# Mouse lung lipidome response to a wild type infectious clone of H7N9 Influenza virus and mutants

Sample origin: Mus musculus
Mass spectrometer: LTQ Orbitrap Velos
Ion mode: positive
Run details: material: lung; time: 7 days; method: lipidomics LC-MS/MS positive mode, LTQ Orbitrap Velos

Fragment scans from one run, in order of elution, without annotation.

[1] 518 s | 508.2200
123.0637   690, 367.3423   472, 410.3580   414, 421.3143   2009, 434.3580   405, 445.2421   3276, 448.2483   1174, 463.0960   10000, 471.9405   475, 473.0924   680, 490.2237   3716, 491.1379   1554

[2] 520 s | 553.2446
195.0303   1664, 380.3787   900, 413.1213   1505, 423.3651   1250, 425.8523   854, 455.5413   1548, 459.3863   1082, 463.7094   826, 475.3293   1777, 477.2265   1328, 478.3477   1135, 489.7496   936, 493.6679   1246, 495.2490   10000, 496.0449   1115, 508.3718   4160, 517.2384   1123, 534.7275   1588, 535.4625   9985, 536.4357   2561, 541.4753   1969, 545.3408   836

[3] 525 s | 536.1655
147.0660   462, 149.0449   5610, 167.0554   1377, 221.0842   1256, 223.0634   1191, 225.0433   471, 239.0950   545, 281.0513   7480, 299.0620   10000, 326.9655   680, 341.0180   1104, 344.9763   2637, 359.0287   1361, 415.0368   3840

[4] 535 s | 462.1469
399.2484   759, 405.2484   445, 406.1873   906, 407.1377   430, 417.2175   1178, 444.3175   1117, 445.1649   10000

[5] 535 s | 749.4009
116.0708   1244, 185.1285   10000, 187.1439   916, 199.1447   516, 230.1863   2100, 285.2284   551, 506.2061   1240, 520.2228   1130, 749.4012   693

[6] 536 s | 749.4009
185.1230   5791, 199.1185   910, 230.2283   1071, 244.2103   446, 256.1744   526, 483.3396   459, 506.1897   1066, 520.2172   1313, 521.0804   458, 532.2353   798, 563.3726   3154, 564.5942   1348, 565.3666   4963, 603.3804   6611, 605.3557   3787, 606.6952   1158, 617.3052   10000, 674.3351   3674, 675.4507   856, 687.7880   463, 706.4495   794, 731.3615   1927

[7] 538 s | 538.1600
149.0449   8408, 150.0446   864, 151.0417   2115, 167.0560   1508, 184.0730   649, 221.0848   1458, 223.0693   854, 223.0781   876, 281.0512   6709, 282.0518   3176, 283.0484   7866, 299.0618   8428, 300.0629   3284, 301.0591   10000, 343.0163   1500, 344.9767   746, 346.9740   1786, 361.0260   2471, 415.0369   1501, 416.0364   1777, 417.0352   9927, 505.1055   1594

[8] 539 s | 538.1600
281.0157   1027, 283.0478   1094, 493.4303   587, 505.1263   3584, 520.2346   1223, 521.1783   10000

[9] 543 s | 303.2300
201.0781   1387, 233.1855   679, 243.0857   1140, 247.1656   480, 257.1904   1289, 267.2008   2781, 285.1541   10000, 286.1678   655

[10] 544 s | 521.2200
184.1344   2344, 195.2149   1547, 281.1905   2673, 283.0570   1338, 321.2681   1324, 334.1892   1660, 391.3290   2418, 416.2378   1943, 433.2293   1278, 439.1386   1299, 440.4695   2190, 445.2613   1603, 458.1779   3716, 460.9163   4275, 461.6624   1423, 475.7709   2542, 476.6592   2028, 477.3922   1506, 485.5695   3079, 502.7302   7490, 503.4076   10000, 504.4691   5615

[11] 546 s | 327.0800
104.9786   2172, 175.0389   1254, 213.1506   554, 227.1776   428, 250.9354   10000, 251.8513   407, 253.1551   459, 267.1628   1501, 281.2978   517, 285.0185   419, 291.1184   1338, 299.3008   466, 309.2357   3584, 310.2801   436

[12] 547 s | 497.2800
111.0169   5967, 297.2848   1202, 309.1920   1023, 311.2683   1320, 399.0672   1307, 414.9774   1105, 415.8793   836, 421.2336   1765, 434.4823   1901, 437.2702   2371, 438.0841   2000, 439.3670   2896, 440.1647   2448, 441.1638   10000, 451.6736   3127, 452.4887   5889, 454.1045   1262, 461.1631   811, 465.3542   1659, 479.3922   6719, 480.4709   2048, 488.7776   1050

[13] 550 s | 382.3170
103.0264   10000, 175.1001   5459, 319.2379   779, 322.1113   469, 337.1815   2316, 364.2061   2450, 365.2438   1110

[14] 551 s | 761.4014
199.0943   1094, 201.1186   1815, 242.2296   826, 281.0229   816, 282.1059   730, 283.0771   637, 505.2104   590, 506.1686   936, 520.3434   692, 576.5295   1416, 615.4083   1038, 617.3644   5537, 618.6182   450, 619.4081   10000, 620.2444   920, 743.2972   1126

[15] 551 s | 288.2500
106.0864   10000, 178.0710   1289, 227.2006   3274, 270.2428   451, 288.2533   5122

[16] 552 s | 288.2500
106.0877   10000, 227.2036   2676, 243.2287   482, 270.2078   1471, 271.2065   1776

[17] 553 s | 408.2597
99.0823   1720, 111.0701   801, 113.1301   1488, 115.1000   1197, 123.0674   1398, 157.1398   1063, 215.1644   762, 251.2050   746, 278.2934   2891, 322.3631   758, 345.2836   2534, 348.2722   1548, 350.2760   840, 352.0923   791, 361.4222   821, 363.2754   10000, 364.1558   942, 372.2290   817, 373.3067   886, 390.2569   9331, 391.2564   3352, 399.3217   842

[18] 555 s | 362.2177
99.1135   3679, 149.0042   1794, 247.0458   10000, 265.0884   1727, 302.9165   809, 345.1458   2363, 346.2751   812

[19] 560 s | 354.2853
103.0247   10000, 175.0032   7207, 309.1663   803, 336.2643   1016, 337.1562   3618

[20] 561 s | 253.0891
137.0581   872, 151.0885   623, 169.0227   598, 193.1665   572, 195.0893   1735, 197.1531   809, 207.1742   803, 209.2118   616, 210.9915   4019, 217.2329   2588, 235.2509   10000

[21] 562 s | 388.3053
85.0663   718, 144.9628   1333, 163.1128   3035, 191.1219   595, 209.1075   912, 220.9992   851, 227.2057   486, 267.2233   467, 309.1371   430, 311.1658   1429, 312.0651   408, 325.1968   4526, 327.7681   494, 329.2153   4622, 330.0633   602, 331.2111   811, 332.1993   2844, 343.1145   10000, 370.2701   2468, 371.2446   3142, 379.7703   433

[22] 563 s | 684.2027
149.0449   5605, 167.0554   1024, 221.0842   3945, 223.0628   662, 225.0430   4490, 239.0952   2164, 266.9992   779, 281.0506   1868, 285.0099   4302, 299.0621   1759, 324.9850   832, 341.0183   7183, 342.9968   432, 355.0702   2952, 359.0290   10000, 400.9827   1153, 418.9938   767, 429.0888   660

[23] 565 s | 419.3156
85.0721   2312, 127.0680   6689, 149.0505   1759, 167.0484   473, 272.1429   515, 273.0655   530, 275.2301   10000, 293.1802   3989, 342.8734   471, 356.3384   602, 357.2537   520, 359.1021   768, 360.1035   422, 361.1257   622, 373.1598   520, 374.1837   1285, 375.2377   999, 377.1806   767, 383.2794   930, 387.2848   609, 401.2996   3965, 410.7979   420

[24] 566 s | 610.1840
149.0448   1576, 221.0841   2869, 239.0946   1191, 266.9992   415, 281.0511   1458, 285.0097   2737, 299.0619   1703, 355.0697   10000, 400.9849   1077, 415.0374   845, 418.9956   636

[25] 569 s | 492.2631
353.1876   2094, 391.1433   1338, 447.2060   10000

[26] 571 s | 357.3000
115.0573   5332, 133.0301   2783, 185.2193   488, 227.1936   1737, 245.1615   10000, 246.0530   596, 257.1409   451, 269.2581   472, 297.1511   1110, 311.3495   499, 312.2003   1465, 315.3009   875, 316.0990   1218, 321.2749   414, 339.2205   4146, 340.2150   1959

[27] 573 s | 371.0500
128.9773   3262, 147.0042   1771, 195.0492   870, 241.1538   3765, 259.1931   10000, 268.2608   771, 311.2544   762, 315.0453   1519, 326.2607   479, 328.9828   4465, 353.1207   3000, 355.0516   3235

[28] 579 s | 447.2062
85.0745   1144, 141.0758   4558, 273.1909   443, 289.1281   7246, 307.2397   2211, 343.0420   558, 353.2047   5493, 387.3066   515, 391.1620   10000, 402.1310   1108, 429.2697   1338, 431.0917   5649

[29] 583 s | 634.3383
141.0841   630, 506.2242   2520, 507.5828   446, 520.2963   5508, 521.3038   478, 532.3153   966, 536.4693   500, 551.3797   1962, 563.3696   519, 565.2737   10000, 566.2593   720, 616.5364   573, 617.3708   2317

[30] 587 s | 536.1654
147.0656   492, 149.0449   5884, 167.0555   1250, 221.0843   1289, 223.0636   1061, 225.0430   508, 239.0947   574, 281.0513   7578, 299.0619   10000, 326.9655   736, 341.0178   1012, 344.9764   2766, 359.0287   1337, 415.0368   3848

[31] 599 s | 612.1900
149.0447   6201, 151.0418   1510, 221.0845   6299, 222.0854   1782, 223.0805   2698, 239.0951   2476, 266.9995   1641, 268.9960   1465, 281.0516   3296, 283.0483   2206, 285.0096   10000, 286.0104   3440, 287.0067   5835, 299.0622   3948, 300.0613   2179, 301.0592   3257, 355.0701   5029, 356.0694   2522, 357.0678   8652, 400.9842   1333, 402.9839   3467, 420.9922   1660

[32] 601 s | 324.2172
261.1595   712, 264.0960   940, 279.1290   10000, 282.3081   515, 306.1241   2413, 307.1656   1227

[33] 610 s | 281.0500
109.1007   536, 123.0236   574, 137.1577   429, 189.0608   760, 203.0980   727, 206.1321   584, 207.0751   1121, 221.1165   3992, 223.0096   524, 235.1546   1001, 237.0455   424, 239.1613   443, 239.9753   636, 245.2397   2233, 249.1115   822, 253.2611   611, 263.0946   10000, 264.0000   767

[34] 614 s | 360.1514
119.9538   9258, 145.9104   9551, 166.8141   7969, 239.1042   9108, 305.0750   10000, 306.2963   9194

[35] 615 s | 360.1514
135.1764   403, 191.1632   786, 230.0406   704, 255.2190   453, 257.2486   767, 278.9948   410, 281.1439   571, 297.1343   3157, 300.0201   1469, 301.0872   756, 315.0683   10000, 315.9745   682, 342.1574   3760, 343.2428   2349

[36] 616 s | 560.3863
235.1379   1113, 239.2506   1052, 316.3198   905, 343.2885   1038, 417.3121   1302, 419.3872   1044, 430.4170   1089, 443.6980   1127, 461.3033   7212, 469.2984   1053, 479.2991   4636, 481.0272   1930, 483.1629   1013, 484.7567   949, 487.2880   1782, 497.4282   8442, 499.6915   1488, 500.4238   1973, 515.2807   10000, 525.1990   2451, 542.3064   8101, 543.3719   7368

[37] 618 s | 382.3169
103.0438   10000, 175.0388   7344, 318.3586   508, 319.2476   861, 322.0566   529, 322.9247   464, 337.2744   3975, 364.2956   4429, 365.2639   4165

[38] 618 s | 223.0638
164.0016   474, 177.9807   370, 182.0112   180, 199.9498   182, 205.1585   265, 207.0323   4456, 209.0118   2798, 210.9901   229, 223.0636   10000

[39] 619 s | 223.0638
163.0779   469, 165.1649   513, 177.0573   1902, 205.1968   2690, 207.0596   10000

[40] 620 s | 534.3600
375.1737   629, 376.1755   3586, 377.1786   5034, 431.2337   568, 432.2379   4783, 433.2411   10000, 488.3000   1138, 489.3037   7671, 534.3614   3589

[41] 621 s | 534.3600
432.2335   885, 433.2463   1963, 488.3688   1951, 489.3072   10000, 489.9853   548

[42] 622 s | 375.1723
263.0470   6050, 319.1098   10000, 375.1726   4329

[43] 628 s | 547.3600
362.3055   793, 393.1637   558, 405.3602   476, 422.4042   447, 432.3532   425, 442.4732   474, 484.5893   656, 487.2500   1577, 489.2936   824, 502.3158   10000, 515.4387   400, 519.5797   526, 529.3566   2708, 530.4136   746

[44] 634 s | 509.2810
337.3337   462, 453.2277   10000, 454.1983   2307, 464.2697   1510, 491.2878   723, 492.3650   430

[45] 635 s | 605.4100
265.2741   421, 546.3923   1934, 547.3315   10000

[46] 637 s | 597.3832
267.0090   2068, 356.1277   2187, 395.8542   2582, 411.4030   1393, 412.4346   2079, 435.4074   1481, 489.7837   2429, 524.3814   1982, 534.3776   2479, 537.2198   4381, 540.1696   2882, 541.2222   9656, 550.8511   1383, 552.2373   10000, 553.3954   2462, 554.5803   1397, 567.5048   3792, 569.6937   1950, 570.3768   1443, 578.6014   2734, 579.4620   6946, 580.3904   1464

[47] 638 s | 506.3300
353.1884   666, 375.1732   1080, 376.1756   6060, 377.1787   10000, 432.2379   2434, 433.2411   7788, 461.2217   7148, 489.3037   2607

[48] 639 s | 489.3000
319.1103   502, 320.1130   1505, 321.1164   1541, 375.1714   909, 376.1759   5981, 377.1787   10000, 433.2420   1439

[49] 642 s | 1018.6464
527.3668   6106, 531.4032   3604, 532.3373   10000, 548.2855   2213, 592.4673   3043, 598.8435   1317, 672.4426   1934, 747.5115   2353, 802.9790   1664, 865.5649   1838, 890.5984   2703, 920.7520   1691, 930.6300   3437, 931.7285   5101, 955.4656   3248, 956.0979   1754, 973.0303   2712, 974.0760   1900, 977.6000   2446, 998.4855   2106, 1000.8036   8085, 1001.8865   2121

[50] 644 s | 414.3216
97.1160   1196, 123.0688   1818, 137.1707   1152, 145.0793   4841, 175.1278   1351, 193.2039   3342, 211.1813   9164, 212.2341   1078, 217.2437   2697, 253.1660   1485, 255.2665   1461, 270.2457   1051, 271.3074   875, 311.3459   910, 327.1662   1003, 333.3035   1078, 337.3023   1760, 351.1889   6330, 355.2445   8296, 369.2145   10000, 396.2558   3047, 397.2430   2906

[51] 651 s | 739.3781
396.7420   1587, 432.2117   1213, 445.2321   2152, 454.7851   1398, 529.4779   1154, 531.4003   1245, 538.5606   1362, 545.4500   6895, 554.4517   9170, 603.4838   1627, 633.2614   1616, 638.6208   3213, 641.4761   4014, 652.3169   1912, 664.3733   1981, 667.1204   1506, 679.2477   1244, 703.4410   2057, 707.5153   1504, 721.4553   10000, 722.4906   7832, 729.9963   2866

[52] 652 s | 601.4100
341.4008   3538, 397.2831   3067, 405.3163   4535, 408.3748   3194, 413.4151   4197, 480.3316   3344, 483.3556   3219, 487.4218   3719, 488.3406   3666, 502.3128   5381, 520.4509   7445, 527.2977   2931, 538.3837   6997, 541.3939   10000, 545.2086   5575, 546.2911   6100, 555.3811   3279, 556.4088   3400, 560.4183   4050, 565.4128   2992, 583.4236   7351, 584.3012   7686

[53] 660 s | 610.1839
149.0449   1849, 221.0843   2842, 239.0946   1324, 266.9986   636, 281.0513   1429, 285.0097   3894, 299.0618   2175, 344.9763   631, 355.0700   10000, 400.9846   1222, 415.0370   1007, 418.9942   721

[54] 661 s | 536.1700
147.0658   403, 149.0449   6377, 167.0554   1455, 221.0841   1230, 223.0636   875, 225.0429   595, 239.0945   622, 281.0513   7681, 299.0620   10000, 326.9654   752, 341.0184   844, 344.9764   2864, 359.0290   1469, 377.1787   742, 378.1815   1066, 415.0367   3237, 434.2437   507

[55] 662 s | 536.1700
281.0072   2678, 490.3289   1326, 491.2941   792, 503.0974   3872, 519.0873   10000

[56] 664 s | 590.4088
198.1021   1927, 266.1687   2037, 476.5496   1938, 485.4529   1947, 490.1705   2830, 492.3358   2123, 503.2345   1725, 516.3563   3799, 517.5668   2744, 524.2723   2318, 527.4982   6880, 530.4323   6782, 531.4417   1807, 533.3069   2832, 534.2925   2296, 535.2003   1838, 545.3733   10000, 546.5252   2603, 549.3730   2690, 572.2934   8145, 573.5353   7773, 582.5319   1737

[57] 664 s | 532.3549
319.1099   446, 375.1728   10000, 431.2353   7705, 487.2978   2661, 532.3547   449

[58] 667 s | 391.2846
113.0363   3855, 148.9474   10000, 166.9414   2350, 261.1685   2688, 279.1000   9790, 373.4054   502

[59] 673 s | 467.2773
169.0780   578, 245.1429   982, 295.1242   587, 309.1078   959, 370.0664   490, 384.9590   577, 391.3457   748, 394.3851   577, 404.2167   2314, 407.0974   2800, 408.1004   526, 408.9975   1700, 411.1910   716, 421.1835   1597, 422.3829   2386, 431.2792   738, 435.3286   593, 436.9699   473, 439.1906   534, 449.2848   10000, 450.2784   4973, 451.0522   522

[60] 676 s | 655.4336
325.2020   849, 341.3242   1298, 371.3705   1405, 470.4794   2440, 543.1531   761, 544.1880   637, 545.4235   2983, 550.9852   611, 563.4940   712, 577.4399   832, 581.3540   717, 595.4785   1070, 597.3160   2341, 599.3770   10000, 600.4127   1147, 607.4512   1198, 610.2798   1438, 636.6630   651, 637.3481   2408, 638.5656   1200, 641.3323   651, 655.4308   4150

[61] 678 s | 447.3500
99.1268   1231, 141.0108   6528, 149.0518   1082, 154.9267   776, 167.0346   417, 210.9991   869, 241.0187   675, 289.0275   10000, 289.7003   508, 307.2211   2411, 311.1877   5693, 312.3167   727, 384.3923   1111, 391.2486   776, 402.2190   612, 429.2715   2170, 430.3244   1100, 431.0556   7109

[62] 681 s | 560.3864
237.1630   1295, 269.1099   1101, 305.1362   1099, 388.3022   1481, 400.3133   1382, 419.2399   2285, 430.1037   1475, 431.4616   2391, 457.6927   1219, 472.4506   1533, 479.2909   3584, 486.5064   1137, 487.3686   8081, 497.3495   10000, 500.2249   2085, 501.3390   2607, 504.2434   1227, 515.3665   7583, 525.1841   2769, 540.3716   1677, 542.1934   8350, 543.0864   2056

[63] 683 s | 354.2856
103.0913   10000, 175.0442   6714, 309.1249   599, 336.2979   929, 337.2252   3875
